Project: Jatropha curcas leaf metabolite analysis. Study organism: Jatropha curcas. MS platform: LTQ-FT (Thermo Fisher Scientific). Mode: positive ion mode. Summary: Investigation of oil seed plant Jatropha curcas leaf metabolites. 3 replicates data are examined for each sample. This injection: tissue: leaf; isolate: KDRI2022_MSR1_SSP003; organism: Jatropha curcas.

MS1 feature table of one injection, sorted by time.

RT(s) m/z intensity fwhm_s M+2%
342 298.987 4.4e3 7 -
342 559.023 4.3e3 7 -
342 553.261 4.1e3 11 -
342 357.056 3.5e3 7 -
342 631.263 2.8e3 11 -
344 335.074 5.1e3 9 -
344 386.016 4.7e3 7 -
346 271.188 2.0e4 15 -
346 294.264 7.2e3 12 -
346 278.064 6.7e3 7 -
346 605.019 6.2e3 12 -
346 521.067 5.5e3 7 -
346 543.049 5.5e3 9 -
346 324.207 3.6e3 11 -
346 283.013 3.5e3 12 -
348 365.106 1.4e4 9 -
348 584.089 1.2e4 9 -
348 283.019 1.1e4 11 -
348 366.080 1.1e4 7 -
348 1123.595 4.0e3 9 -
348 553.596 3.9e3 9 -
348 305.142 3.4e3 13 -
348 869.311 3.1e3 11 -
348 589.036 3.0e3 12 -
350 380.108 1.1e4 5 -
350 252.144 1.0e4 7 -
350 383.116 6.7e3 5 -
350 310.589 6.6e3 7 -
350 665.040 5.3e3 9 -
350 589.021 2.8e3 11 -
351 394.074 1.4e4 5 -
351 497.058 1.2e4 9 -
351 405.197 4.0e3 40 -
351 358.021 3.8e3 9 -
351 404.026 3.1e3 5 -
353 700.100 7.2e3 5 -
353 359.754 3.1e3 14 -
353 707.258 3.0e3 11 -
355 476.161 5.7e3 13 -
355 560.182 4.8e3 7 -
355 352.055 2.7e3 14 -
358 377.042 1.4e4 14 -
360 821.407 9.3e3 28 -
360 379.085 4.0e3 7 -
362 293.085 2.8e3 9 -
364 308.001 2.1e4 6 -
364 490.177 1.3e4 11 -
364 455.115 1.1e4 5 -
364 546.135 1.1e4 9 -
364 445.087 9.1e3 15 -
364 360.150 9.1e3 7 -
364 564.225 8.2e3 7 -
364 550.198 6.6e3 9 -
364 328.124 6.4e3 10 -
364 520.224 5.3e3 9 -
364 366.071 4.9e3 7 -
366 325.113 1.4e4 9 -
366 383.116 1.3e4 9 -
366 564.192 1.3e4 7 -
366 219.571 8.2e3 10 -
366 244.079 8.0e3 9 -
366 434.181 6.1e3 7 -
366 217.090 3.1e3 8 -
366 219.570 3.0e3 12 -
368 434.174 1.4e4 12 -
368 219.568 8.2e3 10 -
368 417.149 7.1e3 12 -
368 447.008 5.3e3 8 -
368 304.634 3.6e3 32 -
369 470.139 1.2e4 8 -
369 350.040 9.3e3 10 -
369 439.149 8.8e3 12 -
369 545.103 8.5e3 10 -
369 627.072 7.3e3 10 -
369 540.613 5.4e3 17 -
369 558.985 5.3e3 12 -
369 361.134 4.9e3 10 -
369 233.063 4.2e3 8 -
369 244.075 3.5e3 8 -
369 810.439 3.0e3 36 -
371 366.140 2.2e4 10 -
371 366.130 5.2e3 7 -
371 350.031 3.1e3 13 -
372 378.025 1.8e4 36 -
372 489.060 1.2e4 11 -
372 378.161 8.3e3 15 -
372 380.098 7.3e3 15 -
372 414.046 6.4e3 10 -
372 473.099 5.9e3 13 -
372 1103.704 4.1e3 16 -
372 497.047 3.6e3 15 -
372 610.298 3.3e3 57 -
374 669.140 1.2e4 11 -
374 236.184 8.2e3 18 -
374 290.070 7.2e3 11 -
374 405.099 6.2e3 11 -
374 489.068 4.4e3 10 -
374 204.086 4.1e3 11 -
374 534.110 3.9e3 10 -
376 203.053 1.6e4 10 -
376 249.206 1.4e4 42 -
376 383.106 5.5e3 11 -
376 444.079 5.1e3 10 -
376 1123.645 4.6e3 13 -
376 220.557 4.2e3 6 -
376 305.142 3.7e3 49 -
376 1123.595 3.6e3 13 -
376 1120.730 2.7e3 13 -
377 204.087 1.2e4 8 -
377 811.404 1.1e4 15 -
377 565.129 9.0e3 11 -
377 271.188 7.8e3 8 -
377 203.050 6.7e3 8 -
377 290.074 6.1e3 11 -
377 271.183 2.9e3 11 -
379 527.140 1.4e4 8 -
379 527.151 1.3e4 8 -
379 311.995 1.2e4 17 -
379 204.084 5.3e3 11 -
379 625.266 3.8e3 13 -
379 625.249 3.6e3 21 -
379 236.182 3.2e3 17 -
379 371.102 2.7e3 11 -
381 607.266 1.8e4 36 -
381 651.129 1.7e4 7 -
381 522.185 1.2e4 7 -
381 294.264 1.1e4 29 -
381 263.579 7.7e3 9 -
381 359.748 4.6e3 73 -
382 813.183 1.9e4 7 -
382 362.096 1.9e4 5 -
382 864.321 1.5e4 10 -
382 266.233 8.0e3 27 -
382 981.976 6.2e3 14 -
382 359.767 5.1e3 10 -
382 377.038 4.4e3 32 -
384 619.196 1.2e4 12 -
384 660.206 9.1e3 12 -
384 236.184 8.1e3 16 -
384 277.084 6.5e3 14 -
384 381.070 4.9e3 14 -
386 353.612 1.7e4 16 -
386 875.255 1.7e4 14 -
386 272.129 1.6e4 10 -
386 522.193 1.6e4 17 -
386 255.107 1.5e4 8 -
386 379.039 1.2e4 18 -
386 388.182 1.2e4 11 -
386 533.136 1.1e4 16 -
386 360.158 1.1e4 11 -
386 1026.374 1.1e4 10 -
386 351.138 1.1e4 11 -
386 951.398 1.0e4 14 -
386 272.132 1.0e4 10 -
386 704.703 8.6e3 16 -
386 234.085 8.4e3 11 -
386 723.196 6.9e3 12 -
386 378.040 6.3e3 23 -
386 255.104 6.1e3 10 -
386 382.029 5.3e3 17 -
386 235.736 4.9e3 12 -
388 325.106 1.9e4 12 -
388 1388.449 1.4e4 9 -
388 362.598 1.2e4 12 -
388 685.209 1.1e4 11 -
388 353.616 1.1e4 14 -
388 522.173 8.6e3 11 -
388 684.257 7.5e3 9 -
388 351.118 4.5e3 11 -
390 704.181 1.8e4 14 -
390 875.222 1.7e4 12 -
390 353.608 1.4e4 16 -
390 505.177 1.4e4 9 -
390 360.135 1.3e4 16 27
390 523.187 1.3e4 14 -
390 232.065 9.8e3 11 -
390 1046.259 9.6e3 11 -
390 1388.983 9.3e3 9 -
390 353.596 8.3e3 14 -
390 702.210 8.2e3 12 -
390 381.036 7.1e3 41 -
390 1038.343 6.4e3 11 -
390 343.116 6.2e3 14 -
390 249.202 5.8e3 47 -
390 353.619 3.9e3 11 -
390 324.207 3.4e3 36 -
392 704.202 1.6e4 12 -
392 533.148 1.6e4 18 -
392 525.166 1.3e4 10 -
392 266.578 5.9e3 8 -
395 362.088 7.4e3 18 -
396 271.188 1.6e4 22 -
396 427.076 1.2e4 12 -
396 337.111 3.7e3 9 -
398 294.264 6.0e3 9 -
400 579.151 1.7e4 9 -
400 915.252 1.4e4 7 -
400 311.995 1.0e4 17 -
400 474.124 6.1e3 7 -
402 439.106 1.4e4 5 -
